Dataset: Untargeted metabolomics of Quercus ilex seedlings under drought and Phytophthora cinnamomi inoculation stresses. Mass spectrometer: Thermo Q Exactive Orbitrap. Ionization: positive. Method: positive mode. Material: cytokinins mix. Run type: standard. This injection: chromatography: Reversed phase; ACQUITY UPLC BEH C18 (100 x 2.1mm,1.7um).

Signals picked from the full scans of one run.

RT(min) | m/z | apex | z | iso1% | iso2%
2.15 | 145.9972 | 9.9e4 | - | - | -
2.15 | 173.9920 | 9.2e4 | - | - | -
2.15 | 136.0616 | 7.9e4 | - | - | -
2.18 | 543.8028 | 9.7e4 | - | - | -
2.18 | 160.9596 | 9.6e4 | - | - | -
2.19 | 223.9974 | 9.3e4 | - | - | -
2.19 | 157.9742 | 8.1e4 | - | - | -
2.21 | 127.0751 | 2.2e5 | - | - | -
2.21 | 171.9215 | 1.0e5 | - | - | -
2.21 | 158.9720 | 8.0e4 | - | - | -
2.22 | 176.9883 | 9.1e4 | - | - | -
2.22 | 158.9764 | 7.8e4 | - | - | -
2.22 | 197.0414 | 7.7e4 | - | - | -
2.22 | 230.1020 | 7.4e4 | - | - | -
2.23 | 171.0273 | 1.7e5 | - | - | -
2.23 | 117.9344 | 1.1e5 | - | - | -
2.23 | 130.0078 | 9.1e4 | - | - | -
2.23 | 140.0704 | 8.3e4 | - | - | -
2.25 | 173.9612 | 8.8e4 | - | - | -
2.27 | 114.0548 | 9.1e4 | - | - | -
2.29 | 130.9648 | 5.3e5 | - | - | -
2.29 | 171.0284 | 1.9e5 | - | - | -
2.29 | 167.0318 | 1.1e5 | - | - | -
2.29 | 218.9195 | 9.1e4 | - | - | -
2.29 | 173.0446 | 8.2e4 | - | - | -
2.29 | 181.1220 | 8.2e4 | - | - | -
2.30 | 215.1248 | 9.3e4 | - | - | -
2.32 | 234.9074 | 7.9e4 | - | - | -
2.33 | 275.9327 | 9.7e4 | - | - | -
2.33 | 379.8751 | 9.0e4 | - | - | -
2.34 | 149.0231 | 3.0e5 | - | - | -
2.34 | 111.0551 | 1.1e5 | - | - | -
2.34 | 273.1668 | 9.7e4 | - | - | -
2.36 | 218.9574 | 1.4e5 | - | - | -
2.36 | 327.8493 | 9.9e4 | - | - | -
2.36 | 263.9924 | 9.6e4 | - | - | -
2.36 | 327.9037 | 9.4e4 | - | - | -
2.37 | 174.9887 | 8.6e4 | - | - | -
2.37 | 170.9898 | 8.4e4 | - | - | -
2.38 | 163.9871 | 1.4e5 | - | - | -
2.38 | 215.9365 | 9.5e4 | - | - | -
2.38 | 230.1020 | 8.2e4 | - | - | -
2.40 | 125.9860 | 6.6e5 | - | - | -
2.40 | 88.9522 | 8.8e4 | - | - | -
2.40 | 202.1799 | 8.4e4 | - | - | -
2.40 | 127.0348 | 8.2e4 | - | - | -
2.41 | 641.7796 | 1.0e5 | - | - | -
2.44 | 173.1169 | 7.8e4 | - | - | -
2.45 | 130.9648 | 5.8e5 | - | - | -
2.45 | 209.9273 | 9.0e4 | - | - | -
2.47 | 125.9860 | 6.7e5 | - | - | -
2.47 | 133.9659 | 5.2e5 | - | - | -
2.47 | 135.9816 | 4.2e5 | - | - | -
2.47 | 228.2319 | 8.6e4 | - | - | -
2.47 | 181.1221 | 7.9e4 | - | - | -
2.48 | 171.0284 | 1.6e5 | - | - | -
2.48 | 185.9886 | 1.5e5 | - | - | -
2.48 | 225.1482 | 1.1e5 | - | - | -
2.48 | 100.9565 | 1.0e5 | - | - | -
2.48 | 193.9298 | 1.0e5 | - | - | -
2.49 | 130.9647 | 5.0e5 | - | - | -
2.49 | 114.0548 | 8.5e4 | - | - | -
2.51 | 137.0250 | 1.2e5 | - | - | -
2.51 | 144.9479 | 8.5e4 | - | - | -
2.52 | 215.9366 | 1.3e5 | - | - | -
2.52 | 543.8026 | 8.7e4 | - | - | -
2.52 | 151.9650 | 8.2e4 | - | - | -
2.53 | 158.0267 | 1.1e5 | - | - | -
2.53 | 121.9870 | 1.0e5 | - | - | -
2.55 | 222.9745 | 8.9e4 | - | - | -
2.56 | 311.9357 | 1.1e5 | - | - | -
2.56 | 158.9720 | 8.4e4 | - | - | -
2.59 | 309.2268 | 1.2e5 | - | - | -
2.59 | 425.8262 | 1.1e5 | - | - | -
2.59 | 218.9196 | 8.4e4 | - | - | -
2.59 | 181.0016 | 8.2e4 | - | - | -
2.60 | 163.9836 | 1.8e5 | - | - | -
2.60 | 191.0237 | 9.0e4 | - | - | -
2.62 | 88.1119 | 9.4e4 | - | - | -
2.62 | 193.1585 | 8.7e4 | - | - | -
2.62 | 122.0962 | 8.0e4 | - | - | -
2.63 | 178.9956 | 9.3e4 | - | - | -
2.63 | 416.8721 | 8.1e4 | - | - | -
2.63 | 181.0856 | 7.2e4 | - | - | -
2.64 | 125.9860 | 6.5e5 | - | - | -
2.64 | 236.9565 | 1.1e5 | - | - | -
2.64 | 307.9044 | 9.4e4 | - | - | -
2.66 | 151.9650 | 7.2e4 | - | - | -
2.67 | 234.9072 | 1.1e5 | - | - | -
2.67 | 112.0391 | 1.1e5 | - | - | -
2.67 | 114.0548 | 9.0e4 | - | - | -
2.67 | 105.9638 | 8.8e4 | - | - | -
2.67 | 185.9372 | 8.3e4 | - | - | -
2.67 | 205.1221 | 7.5e4 | - | - | -
2.70 | 223.9974 | 1.1e5 | - | - | -
2.70 | 181.1221 | 8.8e4 | - | - | -
2.70 | 185.0055 | 8.2e4 | - | - | -
2.70 | 102.0547 | 7.5e4 | - | - | -
2.71 | 191.0547 | 1.0e5 | - | - | -
2.73 | 163.9872 | 1.5e5 | - | - | -
